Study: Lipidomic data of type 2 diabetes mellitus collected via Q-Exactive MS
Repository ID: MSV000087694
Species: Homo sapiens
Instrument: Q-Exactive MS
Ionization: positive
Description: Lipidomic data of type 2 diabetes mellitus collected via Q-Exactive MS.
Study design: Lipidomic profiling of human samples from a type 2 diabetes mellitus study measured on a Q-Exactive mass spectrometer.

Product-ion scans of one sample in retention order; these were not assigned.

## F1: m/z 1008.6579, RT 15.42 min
71.073=2; 86.097=17; 92.023=1;
98.984=2; 104.107=2; 125.000=11;
184.073=100; 185.077=5; 186.078=2;
813.677=3; 814.630=25; 815.634=5

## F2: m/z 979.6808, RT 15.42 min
71.074=1; 86.097=15; 98.985=1;
104.107=1; 125.000=9; 184.073=100;
185.076=2; 785.651=17; 786.659=3

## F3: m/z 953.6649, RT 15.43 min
86.097=15; 104.107=2; 125.000=9;
184.073=100; 185.076=2; 759.638=13;
760.642=3

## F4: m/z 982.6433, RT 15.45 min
71.074=1; 86.097=15; 98.984=1;
104.107=1; 125.000=9; 184.073=100;
185.077=7; 186.078=2; 787.662=3;
788.615=23; 789.618=4

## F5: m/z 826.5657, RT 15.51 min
60.045=2; 78.011=2; 81.070=1;
86.097=5; 95.086=1; 108.021=3;
116.968=82; 120.021=1; 125.000=3;
134.978=3; 152.989=2; 184.073=25;
185.077=3; 195.036=100; 196.039=2;
316.240=3; 334.250=5; 352.261=3;
614.525=1; 632.537=18; 633.540=2

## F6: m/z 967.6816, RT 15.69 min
71.074=1; 86.097=13; 104.107=1;
125.000=9; 184.073=100; 185.077=2;
772.619=1; 773.651=15; 774.651=4

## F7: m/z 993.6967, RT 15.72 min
71.074=1; 86.097=15; 98.985=2;
104.107=2; 125.000=9; 184.073=100;
185.077=2; 799.667=17; 800.671=4

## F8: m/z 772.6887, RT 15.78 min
57.071=2; 60.082=1; 71.086=2;
85.102=1; 86.097=7; 116.968=13;
125.000=3; 134.979=1; 184.073=42;
195.036=15; 237.083=12; 284.331=4;
536.612=100; 537.615=15

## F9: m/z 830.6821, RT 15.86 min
60.082=4; 71.074=2; 86.097=19;
92.024=1; 104.107=2; 116.968=2;
125.000=11; 184.073=100; 185.077=7;
186.078=2; 195.036=3; 830.681=5

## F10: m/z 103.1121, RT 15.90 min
53.003=23; 54.010=1; 55.019=2;
58.066=8; 59.050=11; 60.045=16;
60.053=9; 60.081=2; 61.029=100;
67.990=3; 72.081=2; 74.097=19;
92.021=12; 92.026=2

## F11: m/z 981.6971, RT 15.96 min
71.074=1; 86.097=15; 98.984=1;
104.107=2; 125.000=9; 184.073=100;
185.077=2; 787.668=17; 788.671=3

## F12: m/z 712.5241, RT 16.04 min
57.070=1; 67.054=1; 71.086=1;
81.070=2; 86.024=1; 92.023=2;
95.085=2; 109.101=1; 152.031=2;
254.246=1; 356.278=1; 378.261=7;
394.253=1; 395.257=2; 396.259=2;
450.319=1; 676.547=56; 677.550=9;
712.524=100

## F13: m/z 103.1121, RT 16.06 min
53.003=42; 53.998=3; 54.011=1;
55.019=2; 58.066=12; 59.050=10;
60.045=14; 60.053=10; 60.081=4;
61.029=100; 62.032=1; 67.990=6;
72.081=4; 74.097=27; 84.081=4;
87.068=1; 92.022=6

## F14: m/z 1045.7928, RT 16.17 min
79.055=3; 81.070=4; 83.086=2;
85.102=2; 86.097=3; 91.055=5;
93.070=2; 95.086=5; 98.060=2;
105.070=2; 107.086=1; 109.102=2;
117.070=2; 121.101=1; 125.000=2;
131.085=2; 184.073=16; 280.263=9;
282.279=9; 304.263=3; 306.279=5;
308.294=100; 309.297=7; 623.503=28;
624.505=4; 651.531=2; 850.663=2;
851.666=2

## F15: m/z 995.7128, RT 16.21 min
71.074=1; 86.097=15; 98.984=1;
104.107=1; 125.000=10; 184.047=1;
184.073=100; 185.077=2; 282.279=6;
599.502=1; 801.683=17; 802.687=3

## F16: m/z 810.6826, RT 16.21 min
60.045=2; 60.082=2; 67.055=2;
81.070=2; 82.066=3; 86.097=10;
95.086=2; 116.968=77; 117.971=4;
125.000=4; 128.071=2; 134.978=3;
146.982=3; 152.989=3; 184.073=39;
195.036=100; 196.039=10; 250.252=3;
262.253=35; 263.257=3; 264.268=2;
280.262=3; 612.609=2; 615.532=3;
616.525=6; 626.589=2; 630.618=5;
792.670=4

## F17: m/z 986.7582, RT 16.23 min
69.071=3; 79.055=3; 81.070=4;
83.086=2; 91.055=2; 93.070=3;
95.086=5; 97.065=2; 98.060=4;
105.070=2; 107.086=2; 109.102=2;
119.086=1; 121.101=2; 133.101=1;
184.074=2; 195.036=1; 279.268=3;
280.264=3; 282.279=15; 306.279=100;
307.282=7; 308.294=11; 330.278=3;
583.508=7

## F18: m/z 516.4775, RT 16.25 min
57.071=5; 58.066=5; 71.086=4;
72.081=3; 85.101=2; 338.378=100;
339.381=9; 366.409=10; 516.477=50

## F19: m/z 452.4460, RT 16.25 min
57.034=15; 57.071=6; 58.066=1;
60.045=1; 67.055=1; 69.070=4;
71.086=5; 74.060=1; 83.086=2;
84.081=3; 85.101=3; 89.060=7;
92.023=4; 95.086=1; 145.122=1;
155.070=4; 156.175=3; 163.133=2;
310.309=3; 338.378=100; 339.381=9;
352.393=1; 378.409=8; 382.401=6;
396.419=26; 397.420=3; 410.435=3;
452.444=68

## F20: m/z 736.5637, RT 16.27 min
60.045=2; 77.039=2; 78.011=1;
95.050=4; 95.086=2; 105.034=100;
106.037=3; 108.021=2; 122.060=3;
146.060=2; 164.070=1; 280.262=1;
316.240=2; 334.249=1; 438.277=58;
439.280=5; 456.287=12; 457.291=1;
718.552=6; 736.563=4

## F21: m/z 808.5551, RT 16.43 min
57.071=1; 60.045=3; 67.055=1;
69.071=1; 81.070=2; 83.086=1;
86.097=2; 92.023=2; 95.086=1;
116.968=70; 134.979=2; 146.982=1;
152.989=2; 184.073=5; 195.036=100;
196.040=2; 224.237=1; 280.263=3;
316.240=13; 317.240=1; 334.250=8;
564.643=6; 565.650=2; 614.526=28;
615.529=5

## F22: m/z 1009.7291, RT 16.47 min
71.074=1; 86.097=14; 98.984=1;
104.107=2; 125.000=10; 184.073=100;
185.077=2; 306.279=6; 307.282=6;
308.285=2; 604.537=2; 605.541=2;
815.699=18; 816.702=3

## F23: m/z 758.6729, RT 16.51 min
57.071=2; 60.082=3; 67.055=2;
71.086=2; 81.070=2; 86.097=17;
95.086=1; 104.107=1; 105.034=1;
116.968=1; 125.000=8; 184.073=100;
185.076=2; 282.279=2; 564.644=83;
565.647=15; 599.502=1

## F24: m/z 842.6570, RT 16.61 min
60.082=1; 86.097=7; 116.968=66;
125.000=4; 134.979=3; 152.989=2;
184.073=40; 185.077=2; 195.036=100;
196.039=2; 264.268=1

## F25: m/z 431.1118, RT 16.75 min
92.022=5; 116.968=96; 134.978=7;
152.989=4; 165.091=4; 195.036=100;
196.039=3; 237.058=1; 237.083=73;
238.086=2

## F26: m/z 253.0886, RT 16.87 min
59.061=100; 90.916=2; 92.022=6;
95.086=1; 108.927=62; 116.968=49;
126.937=10; 132.963=16; 134.978=1;
150.955=4; 150.974=3; 168.984=45;
193.003=3; 195.036=42; 211.030=6

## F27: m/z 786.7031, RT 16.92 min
57.071=2; 65.965=1; 67.055=1;
71.086=2; 81.070=1; 85.102=1;
86.097=3; 95.086=1; 125.000=2;
184.073=18; 284.331=3; 340.393=3;
489.393=2; 592.675=100; 593.678=20;
599.504=1

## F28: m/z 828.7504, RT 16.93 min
71.086=2; 86.097=1; 116.968=15;
134.978=1; 184.073=6; 195.036=18;
237.083=15; 284.331=2; 340.393=3;
592.674=100; 593.678=17

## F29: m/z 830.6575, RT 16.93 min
65.965=3; 71.086=2; 86.097=4;
116.968=68; 117.971=2; 125.000=3;
134.978=3; 152.989=2; 184.073=28;
185.077=2; 195.036=100; 196.039=4;
237.082=8; 238.086=3; 284.330=1;
285.335=1; 592.675=13; 593.678=61;
594.681=19

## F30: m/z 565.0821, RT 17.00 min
71.086=2; 85.101=1; 89.060=1;
116.968=60; 118.984=4; 134.978=2;
152.989=1; 159.015=4; 161.031=2;
184.856=3; 192.897=2; 195.036=100;
196.039=2; 252.955=1; 268.949=7;
284.331=1; 284.944=1; 295.002=2;
310.996=5; 329.007=10; 353.043=3;
371.054=71; 372.056=4

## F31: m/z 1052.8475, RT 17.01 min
79.055=2; 81.070=4; 83.086=1;
85.102=3; 91.055=4; 93.070=3;
95.086=5; 97.101=2; 105.070=3;
109.101=3; 117.070=1; 119.086=2;
120.966=3; 133.101=1; 195.036=1;
282.278=2; 310.310=100; 311.313=26;
324.326=4; 325.328=2; 341.305=6;
342.307=1; 444.286=2; 592.676=3;
627.534=22; 628.537=13; 629.536=2;
729.483=2

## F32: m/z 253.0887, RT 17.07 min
59.061=100; 90.916=1; 98.984=2;
108.927=59; 116.968=51; 126.937=11;
132.963=15; 150.956=5; 150.973=2;
152.989=1; 168.984=42; 193.003=4;
195.036=43; 211.031=5

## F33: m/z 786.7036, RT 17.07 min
57.071=2; 60.082=2; 71.086=3;
81.070=1; 85.102=1; 86.097=10;
92.021=1; 116.968=3; 125.000=6;
184.073=65; 185.077=2; 195.036=4;
284.331=2; 325.328=1; 340.393=2;
592.675=100; 593.678=17

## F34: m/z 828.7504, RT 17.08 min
71.086=2; 85.102=1; 86.097=1;
116.968=26; 134.978=2; 152.989=1;
184.073=6; 195.036=35; 196.039=1;
237.083=12; 284.331=3; 340.393=3;
592.675=100; 593.678=16

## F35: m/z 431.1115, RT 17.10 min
116.968=100; 134.978=7; 152.989=3;
178.146=1; 195.036=99; 196.040=1;
237.058=1; 237.083=76; 238.085=2

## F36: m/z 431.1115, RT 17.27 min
92.019=2; 116.968=94; 134.978=6;
152.989=3; 165.090=1; 195.036=100;
196.039=2; 237.083=73; 238.085=2

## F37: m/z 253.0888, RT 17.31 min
59.061=100; 90.917=1; 92.020=1;
98.985=1; 108.927=69; 116.968=56;
126.937=12; 132.963=18; 134.978=1;
150.955=5; 150.973=3; 168.984=43;
193.003=3; 193.020=1; 195.036=42;
196.039=1; 211.031=5

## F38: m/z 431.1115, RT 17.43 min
116.968=100; 134.979=8; 152.989=4;
195.036=97; 196.039=3; 237.083=67;
238.085=2

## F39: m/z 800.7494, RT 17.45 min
67.055=3; 69.071=3; 79.055=3;
81.070=3; 82.066=9; 86.097=3;
93.070=3; 95.086=3; 96.081=2;
107.086=2; 109.101=2; 121.101=2;
184.073=16; 195.036=2; 217.018=23;
218.021=9; 236.237=3; 262.252=2;
264.268=100; 265.272=6; 280.263=5;
324.326=3; 411.047=4; 412.050=4;
502.498=15; 503.501=2; 782.737=16;
783.744=3

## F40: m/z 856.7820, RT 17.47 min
68.964=1; 68.968=5; 71.086=3;
85.102=1; 116.968=17; 134.978=2;
184.073=1; 195.036=21; 237.082=14;
312.362=3; 340.393=3; 620.706=100;
621.709=19

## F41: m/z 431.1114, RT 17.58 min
92.022=3; 116.968=96; 117.971=1;
134.978=7; 152.989=3; 195.036=100;
196.039=3; 237.083=75; 238.086=3

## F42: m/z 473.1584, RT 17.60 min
92.018=2; 92.023=5; 116.968=94;
134.978=7; 152.989=5; 166.815=1;
195.036=100; 196.039=2; 237.083=69;
237.107=1; 238.086=2; 359.807=1;
413.266=4

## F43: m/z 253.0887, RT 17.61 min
59.061=100; 90.916=2; 92.022=2;
108.927=73; 116.968=50; 126.937=13;
132.963=17; 150.955=4; 150.973=3;
168.984=54; 193.002=4; 193.021=2;
195.036=44; 211.031=6

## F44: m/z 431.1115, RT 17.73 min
116.968=87; 117.971=1; 134.978=7;
152.989=3; 195.036=100; 196.040=3;
237.083=82; 238.087=3

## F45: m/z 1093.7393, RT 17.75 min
79.055=1; 80.948=2; 81.070=5;
83.086=1; 92.019=3; 92.025=1;
93.070=2; 95.086=5; 99.962=1;
99.969=4; 116.968=1; 121.101=1;
184.073=3; 195.036=3; 216.922=1;
217.018=14; 366.375=1; 392.390=5;
393.392=1; 394.404=1; 597.484=3;
599.503=2; 619.469=5; 621.484=3;
899.708=100; 900.711=22

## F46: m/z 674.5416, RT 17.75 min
57.071=2; 58.066=2; 60.045=2;
69.070=2; 71.086=2; 85.102=2;
100.076=2; 116.968=22; 195.036=30;
264.268=3; 292.300=2; 338.377=14;
339.382=2; 352.393=5; 480.513=100;
480.585=1; 481.516=17

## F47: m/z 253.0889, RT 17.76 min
59.061=100; 90.916=3; 92.018=1;
92.024=3; 108.927=77; 116.968=53;
126.937=12; 132.963=20; 150.956=5;
150.974=3; 168.984=55; 193.002=4;
195.036=43; 211.031=7

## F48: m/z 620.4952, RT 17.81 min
57.071=3; 69.070=2; 71.086=3;
83.086=2; 85.101=2; 116.968=63;
134.978=2; 152.989=2; 195.036=100;
196.040=2; 269.302=1; 284.330=1;
324.362=1; 325.366=1; 338.378=2;
340.393=1; 356.387=1; 426.465=6

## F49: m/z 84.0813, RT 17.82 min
53.003=26; 55.055=100; 81.990=6;
84.081=32

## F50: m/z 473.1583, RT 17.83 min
59.061=1; 92.022=8; 116.968=87;
118.984=1; 134.978=8; 152.989=4;
195.036=100; 196.040=2; 237.083=89;
237.107=2; 238.086=4; 413.267=2

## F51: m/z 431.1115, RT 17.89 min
92.021=3; 116.968=91; 134.979=7;
152.989=3; 194.052=2; 195.036=100;
196.039=2; 237.083=72; 238.085=2
